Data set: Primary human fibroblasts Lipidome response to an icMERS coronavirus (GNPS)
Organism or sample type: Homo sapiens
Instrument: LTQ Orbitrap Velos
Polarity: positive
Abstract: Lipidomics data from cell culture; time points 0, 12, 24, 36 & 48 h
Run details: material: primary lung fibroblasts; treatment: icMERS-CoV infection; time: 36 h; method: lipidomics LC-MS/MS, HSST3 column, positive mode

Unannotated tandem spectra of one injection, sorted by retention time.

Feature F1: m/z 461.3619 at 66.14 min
85.072 211
99.072 230
113.147 59
141.049 584
149.042 109
155.095 442
255.209 53
269.173 36
289.111 999
301.935 60
303.154 796
307.158 351
321.288 294
376.417 33
387.343 49
399.392 27
401.315 102
403.452 28
405.160 62
419.412 41
425.515 26
443.432 380
444.199 59
452.765 29

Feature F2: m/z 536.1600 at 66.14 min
147.065 21
149.044 494
167.055 166
221.083 102
223.063 105
225.042 34
239.094 67
281.050 583
299.061 999
326.964 36
341.017 79
344.975 207
355.068 21
359.027 151
415.035 463
503.105 27

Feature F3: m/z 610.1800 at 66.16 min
149.044 106
167.055 32
221.083 198
239.094 134
281.050 96
285.009 146
299.061 167
344.975 27
355.069 999
373.079 21
400.983 70
415.035 100
418.994 52
489.054 33

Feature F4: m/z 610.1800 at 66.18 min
221.039 41
266.976 22
281.031 53
355.086 999
355.922 23
371.061 55
577.176 44
591.770 60
593.035 75

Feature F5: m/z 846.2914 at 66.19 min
109.100 47
149.044 713
161.169 34
167.055 213
184.073 834
185.077 84
207.031 41
221.084 874
225.042 999
227.023 58
239.094 663
245.002 32
266.999 41
281.050 234
285.007 64
295.100 79
299.061 479
334.185 35
355.066 53
358.992 228
359.992 53
374.986 46
399.012 40
471.400 41
497.687 32
611.271 87
612.270 58
832.719 35

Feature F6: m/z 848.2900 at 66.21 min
106.894 93
149.044 602
150.043 72
167.055 204
167.845 61
184.073 901
185.076 77
221.083 999
222.086 163
223.079 238
225.042 823
226.042 139
227.037 201
239.094 546
240.094 142
241.091 105
281.051 192
282.049 94
295.102 242
296.104 66
297.101 92
299.061 361
300.062 193
301.059 164
311.296 74
313.112 83
439.872 60
800.412 58

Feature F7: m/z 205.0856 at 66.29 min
73.090 36
109.151 190
130.992 83
135.042 257
147.168 210
149.045 807
149.934 143
159.194 65
161.088 94
162.089 107
163.194 271
163.939 999
169.015 77
177.190 501
187.116 846
188.051 401
195.042 42

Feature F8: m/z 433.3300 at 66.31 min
98.984 999
149.023 31
208.952 218
210.949 291
212.946 44
320.919 44
322.916 41

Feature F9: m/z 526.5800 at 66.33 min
212.236 10
213.240 10
254.283 8
255.287 11
268.299 237
269.302 318
270.306 72
272.294 31
273.297 37
282.315 8
283.317 12
296.330 207
297.334 338
298.337 93
300.325 24
301.328 35
302.332 9
353.396 12
507.568 158
508.571 122
526.582 999

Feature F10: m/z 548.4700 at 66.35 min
95.085 704
106.890 464
109.101 947
120.995 598
121.102 441
123.116 999
133.085 654
167.045 397
173.807 317
177.110 341
188.930 365
214.800 289
218.140 311
265.253 478
277.110 483
298.955 435
321.302 327
422.474 288
490.282 339

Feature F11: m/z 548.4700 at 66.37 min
294.281 48
295.196 99
296.321 60
305.236 51
322.386 46
361.200 60
362.248 47
418.271 84
435.425 44
436.536 35
450.832 75
461.443 48
471.296 65
475.435 999
486.554 42
488.483 107
489.482 112
490.396 158
502.614 78
503.417 38
504.437 57
505.245 35
512.539 37
513.486 76
529.977 175
530.701 791
531.541 568
540.191 97

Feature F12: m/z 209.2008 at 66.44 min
111.152 49
113.147 21
125.151 62
135.132 22
137.175 20
139.062 206
147.192 38
149.108 599
151.112 149
165.216 30
167.134 310
168.063 28
173.109 38
181.148 88
191.107 999
192.215 105

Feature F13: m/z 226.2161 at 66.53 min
122.075 51
127.157 32
141.119 290
150.155 280
155.157 81
165.004 20
166.187 655
167.151 999
168.094 48
169.198 51
183.154 25
184.223 56
194.082 23
198.195 47
207.222 36
208.164 275
209.110 153

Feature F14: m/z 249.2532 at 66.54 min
118.122 377
132.138 999

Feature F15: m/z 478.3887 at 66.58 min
270.748 64
311.267 69
336.854 63
347.363 57
380.464 76
389.460 57
393.335 58
394.218 68
402.448 70
403.359 50
405.210 103
418.313 315
419.474 143
420.353 67
421.412 141
425.366 71
435.321 64
436.753 78
442.333 90
443.521 240
447.741 65
450.474 100
457.912 48
459.475 201
460.469 999
461.329 721
468.914 175
469.926 136

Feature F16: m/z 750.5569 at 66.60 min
184.144 52
364.227 129
390.382 273
392.359 147
451.228 87
457.466 56
477.485 79
479.489 111
493.566 96
494.550 78
507.581 112
519.508 65
522.540 120
540.553 52
580.921 96
618.397 71
626.775 109
652.756 68
663.555 126
674.694 92
690.544 284
692.744 99
705.843 104
714.447 163
715.617 171
729.018 61
732.651 999
733.714 338

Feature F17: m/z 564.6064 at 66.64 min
267.315 155
281.354 54
284.357 138
504.573 48
528.658 51
546.604 348
547.490 999
555.789 47

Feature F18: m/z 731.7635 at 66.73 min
179.167 45
184.042 193
193.206 72
389.471 40
392.388 45
393.465 38
461.322 49
529.648 45
547.447 120
585.870 37
587.788 60
600.860 47
625.809 40
637.580 40
643.712 46
657.555 58
671.694 270
672.615 49
673.647 138
687.732 89
695.808 284
696.742 57
699.818 45
713.184 95
713.855 999
714.782 400
715.768 113
731.765 806

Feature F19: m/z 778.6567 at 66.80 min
392.344 37
654.716 78
731.696 52
742.796 57
743.763 999
744.513 26
760.165 22
760.823 191
761.722 260
762.447 22

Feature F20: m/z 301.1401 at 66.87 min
97.032 102
99.084 58
109.135 331
111.114 72
125.109 99
149.152 66
161.191 138
167.196 81
169.109 59
173.147 106
187.044 58
199.222 163
203.135 89
205.213 201
206.204 98
213.177 147
215.912 74
223.083 272
227.214 418
229.237 101
240.958 116
242.238 70
243.094 158
257.143 52
259.240 386
283.265 999
284.294 130
285.770 170

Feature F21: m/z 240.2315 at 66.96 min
100.094 265
141.114 81
155.176 24
164.111 136
168.206 28
169.207 30
180.141 103
181.175 999
182.193 21
194.218 26
222.124 162
223.200 77

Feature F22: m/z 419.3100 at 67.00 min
141.169 29
149.043 215
271.230 25
275.114 999
279.230 35
289.338 52
293.193 287
305.284 21
331.244 20
359.303 24
361.266 25
363.329 46
375.384 33
377.460 27
383.369 45
401.374 247
402.300 26

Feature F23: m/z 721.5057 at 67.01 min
94.977 32
97.101 45
102.980 34
123.080 38
123.116 40
159.854 33
164.168 40
184.072 999
185.076 81
197.932 29
223.739 32
261.213 33
301.252 30
343.053 195
354.992 32
356.954 32
406.202 29
429.972 34
449.871 37
469.194 352
501.297 31
519.038 27
541.768 35
544.314 32
595.333 312
630.090 38
671.965 39

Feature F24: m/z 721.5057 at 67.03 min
183.998 97
311.238 44
493.409 52
579.756 43
580.629 43
593.671 51
594.517 83
595.432 999
596.576 91
605.601 44
621.016 47
623.648 78
634.582 68
646.572 43
647.612 43
658.495 46
660.619 78
661.705 175
662.702 48
663.728 86
665.710 55
676.668 47
685.834 133
686.922 58
690.577 50
702.896 379
703.747 723
704.706 273

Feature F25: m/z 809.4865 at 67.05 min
339.993 131
417.474 502
435.442 999
436.474 21
750.666 26
791.475 68
792.484 299

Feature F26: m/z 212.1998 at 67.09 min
100.136 563
111.130 42
122.098 130
128.126 38
136.169 105
137.051 27
140.110 39
141.157 914
142.023 60
152.131 999
154.167 109
156.184 45
167.178 34
167.913 38
176.142 25
179.150 172
182.108 28
184.156 68
195.189 449
195.795 49

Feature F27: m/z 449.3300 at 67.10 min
86.114 43
99.138 162
141.105 657
151.126 68
152.188 51
163.111 74
253.279 54
287.185 61
289.150 545
290.232 999
291.268 882
307.314 181
308.230 329
309.312 371
331.342 54
337.385 44
361.448 134
386.723 43
387.395 67
389.207 138
390.756 69
403.410 68
407.397 82
414.289 93
421.195 81
431.371 936
432.366 158
433.267 293

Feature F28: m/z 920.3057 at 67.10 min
124.999 23
147.065 33
149.044 758
150.043 92
167.055 206
168.054 26
184.073 459
207.032 45
209.010 30
221.083 859
222.084 234
225.042 999
226.042 265
227.021 42
239.094 580
240.095 163
281.050 252
282.050 95
285.009 71
286.008 25
295.103 39
296.101 27
299.061 424
300.061 172
311.295 36
355.067 52
356.070 33
359.027 46

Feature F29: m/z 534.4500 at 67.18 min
295.256 61
446.313 81
449.216 78
461.398 88
474.470 216
475.340 202
488.554 73
490.961 71
498.439 98
499.520 266
504.966 80
506.737 61
516.457 999
517.436 876
518.328 86
525.439 93
526.425 76

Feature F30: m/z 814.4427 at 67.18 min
109.101 27
125.000 21
184.073 999
185.076 70
207.997 22
814.441 213

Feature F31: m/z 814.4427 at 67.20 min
184.021 261
185.146 45
392.378 46
476.550 43
521.555 58
543.562 41
549.701 64
607.746 45
629.635 164
668.590 38
697.802 36
725.910 45
726.864 48
727.718 45
740.828 54
751.848 56
752.932 97
753.730 107
754.812 176
755.658 50
756.733 66
761.347 44
768.958 49
778.053 85
782.717 55
795.888 423
796.898 999
797.867 292

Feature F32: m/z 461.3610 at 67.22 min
85.063 175
113.094 55
141.087 641
148.986 39
155.052 475
167.016 23
237.150 28
255.165 38
287.899 49
289.109 999
302.112 41
303.133 766
303.740 24
307.201 393
308.070 21
311.221 33
313.270 35
321.194 340
329.223 37
331.054 21
373.356 21
387.254 44
401.338 59
403.309 61
405.279 39
415.400 27
443.403 317
444.380 57

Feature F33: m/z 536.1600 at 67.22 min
147.065 26
149.045 498
167.055 161
221.084 104
223.063 100
225.042 38
239.094 64
281.051 580
299.061 999
326.965 49
341.017 86
344.976 224
355.069 20
359.028 164
415.035 449
503.106 30

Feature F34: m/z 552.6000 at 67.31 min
296.359 497
496.355 133
533.779 90
534.704 999
535.705 478

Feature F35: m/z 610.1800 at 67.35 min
149.044 102
167.055 31
221.083 195
239.094 131
281.050 95
285.009 137
299.061 163
344.975 24
355.068 999
400.983 69
415.035 97
418.994 53
489.053 38

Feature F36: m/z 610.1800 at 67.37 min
221.047 37
281.087 56
355.078 999
371.100 62
577.167 53
591.681 57
592.608 46
593.306 36

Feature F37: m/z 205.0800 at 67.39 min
121.163 87
149.062 999
159.108 81
163.143 272
164.106 296
164.915 34
173.172 125
174.081 32
187.228 699
187.903 42
193.811 67

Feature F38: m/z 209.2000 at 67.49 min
100.126 59
122.958 22
124.162 53
135.130 37
147.081 31
149.040 438
149.989 37
151.184 83
153.124 116
163.193 64
166.089 21
167.030 321
181.020 31
182.191 241
190.158 26
191.077 999
192.154 68

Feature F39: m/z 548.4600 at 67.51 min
266.315 113
294.927 103
296.118 135
298.348 76
306.189 63
310.314 63
361.383 57
362.307 51
418.372 54
436.686 45
447.438 61
461.371 74
471.316 91
474.386 91
475.517 749
478.581 51
488.539 109
489.366 62
490.562 88
492.675 76
505.793 65
506.673 71
512.538 56
513.475 79
529.677 94
530.630 999
531.540 611
539.764 98

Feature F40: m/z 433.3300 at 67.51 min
98.984 999
149.023 39
208.952 257
210.949 338
212.946 36
320.919 50
322.915 52
433.326 36

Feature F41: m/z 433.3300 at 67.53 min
85.087 162
99.054 81
127.063 336
141.181 339
149.084 120
154.076 33
208.906 120
211.001 104
212.995 29
274.331 75
275.158 538
288.319 65
289.182 614
290.056 36
293.177 190
307.204 141
319.018 138
320.932 999
321.903 99
322.950 883
324.004 27
345.169 72
359.405 33
373.333 48
387.471 32
397.466 34
415.455 522
416.363 248

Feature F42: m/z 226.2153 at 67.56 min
72.096 93
114.147 20
122.140 43
123.064 69
126.124 21
127.082 21
141.054 213
150.081 288
152.169 42
154.199 51
155.164 49
166.040 847
167.137 999
168.141 119
183.138 20
184.152 86
185.021 33
193.163 54
208.128 357
209.219 186

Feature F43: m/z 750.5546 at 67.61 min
184.151 92
364.438 177
387.460 102
390.427 190
392.408 102
409.359 74
446.458 72
481.477 75
494.565 69
501.459 84
579.549 77
594.763 78
609.579 72
626.689 172
663.365 190
677.367 63
687.280 64
690.690 193
691.728 104
692.732 111
705.338 115
714.164 80
715.061 210
715.897 225
732.308 443
732.982 999
733.817 475
741.775 82

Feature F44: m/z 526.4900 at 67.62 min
268.299 110
269.302 115
270.306 10
272.294 14
273.297 11
283.319 5
296.330 90
297.334 134
298.338 13
300.324 10
301.329 12
507.567 87
508.570 19
526.496 999

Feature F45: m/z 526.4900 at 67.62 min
507.728 999
508.680 667
509.518 663

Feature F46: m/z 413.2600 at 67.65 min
189.117 33
209.243 34
223.221 23
225.102 41
228.003 35
251.263 24
255.232 160
269.230 238
273.293 58
283.356 42
287.248 30
299.371 36
301.249 999
302.267 116
313.280 93
325.222 85
339.360 66
353.416 139
354.284 60
355.307 53
367.362 51
371.381 67
378.418 56
383.319 24
385.441 35
394.398 43
395.431 480
396.366 164

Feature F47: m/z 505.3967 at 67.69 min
155.094 28
209.065 32
253.103 88
267.234 46
281.144 143
283.123 76
343.193 37
345.246 38
355.234 34
377.366 27
387.401 40
391.449 29
413.196 38
417.260 147
418.501 36
431.447 49
433.883 27
445.411 180
447.372 99
462.768 29
463.692 37
467.367 28
469.498 109
473.687 46
476.432 81
487.521 999
488.498 153
497.006 188

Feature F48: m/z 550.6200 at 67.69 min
549.573 12
549.633 8
550.062 6
550.102 6
550.141 6
550.219 8
550.258 8
550.297 9
550.336 10
550.414 12
550.453 12
550.492 7
550.564 233
550.634 999
550.766 11
550.804 13
550.844 11
550.882 10
550.922 9
550.961 8
551.000 7
551.039 7
551.078 6
551.117 6

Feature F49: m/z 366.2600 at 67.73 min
169.199 61
180.183 33
224.233 42
234.104 68
239.215 173
261.097 32
262.085 56
266.230 98
278.273 147
282.207 49
288.996 47
292.308 64
296.177 32
303.350 37
304.332 45
306.353 149
308.346 119
309.248 67
320.323 110
321.387 80
324.344 116
325.301 45
330.262 112
331.155 50
338.371 82
348.303 999
349.260 494
350.285 55

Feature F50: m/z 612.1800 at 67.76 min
149.044 139
151.041 26
167.055 42
221.084 193
222.084 57
223.080 75
239.094 123
240.095 30
241.090 55
281.050 64
282.051 33
283.047 51
283.262 24
285.009 94
286.009 47
287.006 86
299.061 142
300.062 54
301.058 116
355.069 590
356.069 374
357.066 999
402.980 75
415.036 28
416.034 30
417.033 114
420.991 62
491.052 58

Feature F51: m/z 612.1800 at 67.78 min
221.067 57
281.150 43
282.118 26
283.098 50
311.276 64
355.114 577
356.114 370
357.090 999
357.837 28
371.128 24
373.120 68
417.073 24
579.250 90
593.495 61
594.516 86
595.410 99
